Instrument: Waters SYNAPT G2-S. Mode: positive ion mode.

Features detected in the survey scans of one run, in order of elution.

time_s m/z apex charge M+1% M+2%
1281 832.6763 6.5e2 - - -
1281 281.0984 6.2e2 - - -
1281 175.1446 6.1e2 - - -
1281 751.5622 5.6e2 - - -
1281 354.2837 5.3e2 - - -
1286 483.1766 8.5e2 - - -
1286 731.5280 7.5e2 - - -
1286 437.2316 5.4e2 - - -
1286 299.1611 4.3e2 - - -
1286 461.1946 3.9e2 - - -
1290 841.6506 9.6e2 - - -
1290 841.6773 8.1e2 - - -
1290 706.4946 6.0e2 - - -
1290 432.2780 5.6e2 - - -
1290 789.5981 5.1e2 - - -
1290 677.4576 4.8e2 - - -
1290 760.5565 3.7e2 - - -
1295 665.4182 7.6e2 - - -
1295 349.3285 6.3e2 - - -
1295 365.2762 5.7e2 - - -
1295 796.7354 5.7e2 - - -
1295 813.6083 5.7e2 - - -
1295 745.5356 5.7e2 - - -
1295 780.1624 5.6e2 - - -
1295 454.2115 5.6e2 - - -
1295 717.3591 5.5e2 - - -
1295 733.5314 5.1e2 - - -
1295 523.4682 5.0e2 - - -
1295 804.6528 5.0e2 - - -
1295 310.2187 4.9e2 - - -
1295 338.6887 4.2e2 - - -
1295 381.1082 4.2e2 - - -
1295 720.5174 4.1e2 - - -
1295 407.3343 4.0e2 - - -
1298 621.3935 1.1e3 - - -
1298 813.5961 9.9e2 - - -
1298 732.5424 5.1e2 - - -
1298 309.2230 4.8e2 - - -
1298 590.4223 4.7e2 - - -
1298 501.1486 4.2e2 - - -
1302 268.1629 1.1e3 - - -
1302 603.5285 6.7e2 - - -
1302 605.4009 6.7e2 - - -
1302 773.5781 6.6e2 - - -
1302 193.1698 6.1e2 - - -
1302 591.3510 4.1e2 - - -
1302 466.3461 3.5e2 - - -
1307 222.1693 1.2e3 - - -
1307 289.1402 1.1e3 - - -
1307 519.1372 8.9e2 - - -
1307 362.3698 7.9e2 - - -
1307 723.5208 7.8e2 - - -
1307 517.3467 7.2e2 - - -
1307 814.6361 7.2e2 - - -
1307 266.1958 6.5e2 - - -
1307 278.1080 5.3e2 - - -
1307 804.6028 4.8e2 - - -
1307 335.1672 4.6e2 - - -
1307 570.5938 4.5e2 - - -
1310 818.6680 1.0e3 - - -
1310 402.4085 5.6e2 - - -
1310 665.4301 5.3e2 - - -
1310 415.2807 5.0e2 - - -
1310 389.2495 4.8e2 - - -
1310 297.2155 4.2e2 - - -
1310 298.0954 3.9e2 - - -
1315 816.6435 9.8e2 - - -
1315 611.3522 7.5e2 - - -
1315 835.5925 6.9e2 - - -
1315 262.7577 6.6e2 - - -
1315 782.1348 5.3e2 - - -
1315 847.6972 4.6e2 - - -
1315 802.6294 4.3e2 - - -
1319 831.6772 2.0e3 - - -
1319 285.1401 6.4e2 - - -
1319 495.2651 6.2e2 - - -
1319 251.0460 5.3e2 - - -
1319 410.2828 5.3e2 - - -
1319 468.5821 5.1e2 - - -
1319 746.5415 4.7e2 - - -
1319 824.5588 3.4e2 - - -
1324 844.6932 1.1e3 - - -
1324 817.6755 9.5e2 - - -
1324 685.4310 5.7e2 - - -
1324 672.5216 4.0e2 - - -
1327 614.1801 9.8e2 - - -
1327 199.1795 6.3e2 - - -
1327 459.3086 6.1e2 - - -
1327 733.5471 5.9e2 - - -
1327 849.4403 5.1e2 - - -
1327 389.3947 4.9e2 - - -
1327 709.1206 4.3e2 3 134 -
1327 236.2005 3.6e2 - - -
1331 702.4118 9.2e2 - - -
1331 813.6225 8.4e2 - - -
1331 523.5997 6.2e2 - - -
1331 417.0338 5.6e2 - - -
1331 179.0354 5.3e2 - - -
1331 693.4591 5.1e2 - - -
1331 750.5205 5.1e2 - - -
1331 696.4354 4.2e2 - - -
1331 454.6025 3.5e2 - - -
1331 286.1345 3.5e2 - - -
1336 787.5929 1.3e3 - - -
1336 341.3514 9.4e2 - - -
1336 431.0866 6.8e2 - - -
1336 833.6791 6.7e2 - - -
1336 437.2036 5.8e2 - - -
1336 846.7136 5.4e2 - - -
1336 211.1809 5.0e2 - - -
1336 298.3450 4.8e2 - - -
1339 731.1283 1.3e3 - - -
1339 801.6176 8.8e2 - - -
1339 125.0259 7.6e2 - - -
1339 369.4271 7.3e2 - - -
1339 788.6189 7.3e2 - - -
1339 287.1241 4.1e2 - - -
1344 126.0223 8.0e2 - - -
1344 813.6376 7.9e2 - - -
1344 520.3315 7.4e2 - - -
1344 761.5856 6.5e2 - - -
1344 708.1185 5.8e2 - - -
1344 805.4106 5.7e2 - - -
1344 195.1191 4.9e2 - - -
1344 101.9497 4.7e2 - - -
1348 837.2307 1.1e3 - - -
1348 459.2763 9.1e2 - - -
1348 120.1020 8.8e2 - - -
1348 591.3832 7.0e2 - - -
1348 812.5948 6.3e2 - - -
1348 731.5335 5.9e2 - - -
1348 839.6075 5.5e2 - - -
1348 828.6386 5.4e2 - - -
1348 410.2874 5.3e2 - - -
1348 437.2323 5.1e2 - - -
1348 516.5386 4.3e2 - - -
1352 817.6749 1.3e3 - - -
1352 804.6483 1.0e3 - - -
1352 457.2697 8.6e2 - - -
1352 388.2533 7.0e2 - - -
1352 322.1333 6.9e2 - - -
1352 489.0534 6.1e2 - - -
1352 669.6194 5.7e2 - - -
1352 431.3913 5.5e2 - - -
1352 129.1021 4.8e2 - - -
1352 803.6282 4.8e2 - - -
1352 400.9839 4.7e2 - - -
1356 788.6056 9.8e2 - - -
1356 827.6560 8.8e2 - - -
1356 708.1342 7.2e2 - - -
1356 351.1414 6.7e2 - - -
1356 839.6531 6.7e2 - - -
1356 407.3349 4.8e2 - - -
1356 820.7363 4.4e2 - - -
1356 181.1331 3.7e2 - - -
1360 835.5875 9.6e2 - - -
1360 788.5909 8.1e2 1 60 78
1360 719.5244 6.4e2 - - -
1360 679.4348 6.2e2 - - -
1360 608.3788 5.0e2 - - -
1360 763.5558 4.3e2 - - -
1364 845.6935 2.3e3 1 63 -
1364 696.6488 7.3e2 - - -
1364 665.4225 6.8e2 - - -
1364 479.2749 6.7e2 - - -
1364 703.5043 6.1e2 - - -
1364 359.2384 6.0e2 - - -
1364 747.5504 5.2e2 - - -
1368 775.6208 8.9e2 - - -
1368 483.1764 8.4e2 - - -
1368 313.3203 6.8e2 - - -
1368 787.6252 6.6e2 - - -
1368 649.4279 5.6e2 - - -
1368 213.2406 5.4e2 - - -
1368 570.5972 4.9e2 - - -
1373 773.5783 8.5e2 - - -
1373 280.1907 8.0e2 - - -
1373 685.4313 7.6e2 - - -
1373 367.1538 6.9e2 - - -
1373 678.4676 6.0e2 - - -
1373 814.6077 5.8e2 - - -
1373 285.1393 5.2e2 - - -
1373 363.3095 5.1e2 - - -
1373 411.1807 5.0e2 - - -
1376 787.6138 1.2e3 1 76 -
1376 803.6601 1.2e3 - - -
1376 663.4631 1.1e3 - - -
1376 445.2907 1.1e3 - - -
1376 533.3424 9.8e2 - - -
1376 665.4577 8.7e2 - - -
1376 763.2059 8.0e2 - - -
1376 335.1252 7.8e2 - - -
1376 290.2067 6.9e2 - - -
1376 547.3578 6.5e2 - - -
1376 793.5424 4.5e2 - - -
1376 797.5008 3.9e2 - - -
1381 841.6741 1.1e3 - - -
1381 230.1517 9.4e2 - - -
1381 805.4166 6.9e2 - - -
1381 225.1962 6.3e2 - - -
1381 564.3552 6.0e2 - - -
1381 705.4979 5.4e2 - - -
1381 718.5224 4.8e2 - - -
1385 789.6393 1.2e3 - - -
1385 839.6300 7.2e2 - - -
1385 809.5698 6.3e2 - - -
1385 655.3746 5.2e2 - - -
1385 429.2955 5.0e2 - - -
1385 199.1789 4.9e2 - - -
1385 816.6340 4.8e2 - - -
1385 370.3869 4.1e2 - - -
1385 238.1797 3.9e2 - - -
1388 814.6212 9.6e2 - - -
1388 816.6434 9.6e2 - - -
1388 652.4080 8.3e2 - - -
1388 845.6698 7.4e2 - - -
1388 693.4442 7.0e2 - - -
1388 603.5203 6.4e2 - - -
1388 207.1854 6.3e2 - - -
1388 679.4430 5.8e2 - - -
1388 753.2318 5.1e2 - - -
1388 459.2678 4.5e2 - - -
1393 707.1272 1.7e3 - - -
1393 326.9649 6.8e2 - - -
1393 775.5999 6.2e2 - - -
1397 842.6650 1.3e3 - - -
1397 732.5438 7.6e2 - - -
1397 720.5140 7.3e2 - - -
1397 476.3077 6.0e2 - - -
1397 325.1893 6.0e2 - - -
1397 790.5905 5.7e2 - - -
1397 751.5596 5.7e2 - - -
1397 390.1754 4.2e2 - - -
1402 837.6083 7.4e2 - - -
1402 428.3730 7.2e2 - - -
1402 365.2771 6.8e2 - - -
1402 431.3902 5.9e2 - - -
1402 561.3754 5.8e2 - - -
1402 812.6089 5.8e2 - - -
1402 773.6029 5.3e2 - - -
1405 845.6866 1.6e3 - - -
1405 763.2157 1.0e3 - - -
1405 732.1374 7.8e2 - - -
1405 543.1284 5.4e2 - - -
1405 371.0626 5.2e2 - - -
1410 803.6421 1.3e3 - - -
1410 842.6830 7.7e2 - - -
1410 788.5915 5.9e2 - - -
1410 520.3276 4.8e2 - - -
1410 723.4654 4.3e2 - - -
1414 781.1517 2.4e3 - - -
1414 841.6486 1.2e3 - - -
1414 465.3423 1.1e3 - - -
1414 335.1238 7.9e2 - - -
1414 717.5194 7.2e2 - - -
1414 193.1700 5.5e2 - - -
1414 661.4642 4.3e2 - - -
1414 366.2891 4.1e2 - - -
1417 789.6287 1.5e3 - - -
1417 349.1853 9.9e2 - - -
1417 668.6201 8.3e2 - - -
1417 649.4225 7.9e2 - - -
1417 830.6600 7.4e2 - - -
1417 328.2087 6.8e2 - - -
1417 693.1776 6.2e2 - - -
1417 819.6702 6.1e2 - - -
1417 748.5448 5.9e2 - - -
1417 836.5957 5.3e2 - - -
1417 503.3030 4.1e2 - - -
1417 575.4941 4.0e2 - - -
1417 803.6268 3.9e2 - - -
1422 837.5984 1.1e3 - - -
1422 410.2840 7.9e2 - - -
1422 415.2510 7.8e2 - - -
1422 323.1967 7.5e2 - - -
1422 431.0821 7.3e2 - - -
1422 802.6395 7.3e2 - - -
1422 392.9056 6.0e2 - - -
1422 498.2375 5.4e2 - - -
1422 323.1299 4.8e2 - - -
1422 577.3293 3.7e2 - - -
1426 170.1352 1.1e3 - - -
1426 761.3940 8.7e2 - - -
1426 221.0862 8.2e2 - - -
1426 437.2051 7.8e2 - - -
1426 591.3869 7.7e2 - - -
1426 703.4135 6.9e2 - - -
1426 847.7002 6.2e2 - - -
1426 144.9277 4.8e2 - - -
1426 298.0958 4.5e2 - - -
1426 846.6581 4.0e2 - - -
1431 761.5664 7.8e2 - - -
1431 762.5657 6.1e2 - - -
1431 815.6123 5.5e2 - - -
1431 840.6463 5.4e2 - - -
1431 804.5998 5.1e2 - - -
1431 437.2347 4.9e2 - - -
1431 679.4432 4.8e2 - - -
1431 213.8472 4.7e2 - - -
1434 665.4147 7.0e2 - - -
1434 796.7284 4.7e2 - - -
1434 677.4548 4.5e2 - - -
1434 630.3161 4.3e2 - - -
1439 703.5005 6.4e2 - - -
1439 811.6081 6.1e2 - - -
1439 812.5941 5.7e2 - - -
1439 278.9524 5.5e2 - - -
1439 209.0108 4.5e2 - - -
1443 577.3621 7.3e2 - - -
1443 759.5702 6.6e2 - - -
1443 605.3924 6.0e2 - - -
1443 428.3707 5.3e2 - - -
1443 641.5873 5.1e2 - - -
1443 774.6025 5.1e2 - - -
1443 839.6024 4.8e2 - - -
1446 843.6639 1.2e3 - - -
1446 839.6451 7.2e2 - - -
1446 318.2789 7.1e2 - - -
1446 679.4362 7.0e2 - - -
1446 731.5281 6.6e2 - - -
1446 635.4104 6.4e2 - - -
1446 250.1904 6.1e2 - - -
1446 600.4684 5.5e2 - - -
1446 717.5081 5.5e2 - - -
1446 603.5302 5.4e2 - - -
1446 297.2162 5.3e2 - - -
1446 750.5163 5.3e2 - - -
1446 282.1540 5.3e2 - - -
1446 403.3605 5.3e2 - - -
1446 318.7203 4.0e2 - - -
1451 830.6725 1.2e3 - - -
1451 327.2022 9.4e2 - - -
1451 405.2233 8.0e2 - - -
1451 432.2790 6.9e2 - - -
1451 570.5967 5.5e2 - - -
1451 710.1960 5.4e2 - - -
1451 104.1073 4.0e2 - - -
1455 283.0503 7.2e2 - - -
1460 845.7062 1.5e3 - - -
1460 803.6407 1.2e3 - - -
1460 707.1396 1.0e3 - - -
1460 842.6550 8.0e2 - - -
1460 819.6583 5.5e2 - - -
1460 665.4252 5.4e2 - - -
1460 746.5424 4.8e2 - - -
1460 246.7839 4.4e2 - - -
1463 761.5854 7.8e2 - - -
1463 439.2038 6.1e2 - - -
1463 760.5625 6.0e2 - - -
1463 718.5271 5.2e2 - - -
1463 290.2075 5.0e2 - - -
1463 677.4622 4.7e2 - - -
1463 233.1624 4.5e2 - - -
1463 322.7139 4.4e2 - - -
1463 743.4300 4.2e2 - - -
1468 799.6144 7.2e2 - - -
1468 459.2751 6.7e2 - - -
1468 703.4166 6.0e2 - - -
1468 439.1728 5.2e2 - - -
1468 226.1443 4.1e2 - - -
1472 816.6268 8.3e2 - - -
1472 777.5791 5.0e2 - - -
1472 315.1777 4.6e2 - - -
1475 746.5574 6.4e2 - - -
1480 706.5006 7.9e2 - - -
1480 250.1911 6.7e2 - - -
1480 213.2402 4.2e2 - - -
1480 840.6276 3.6e2 - - -
1484 538.1558 1.1e3 - - -
1484 415.2462 5.4e2 - - -
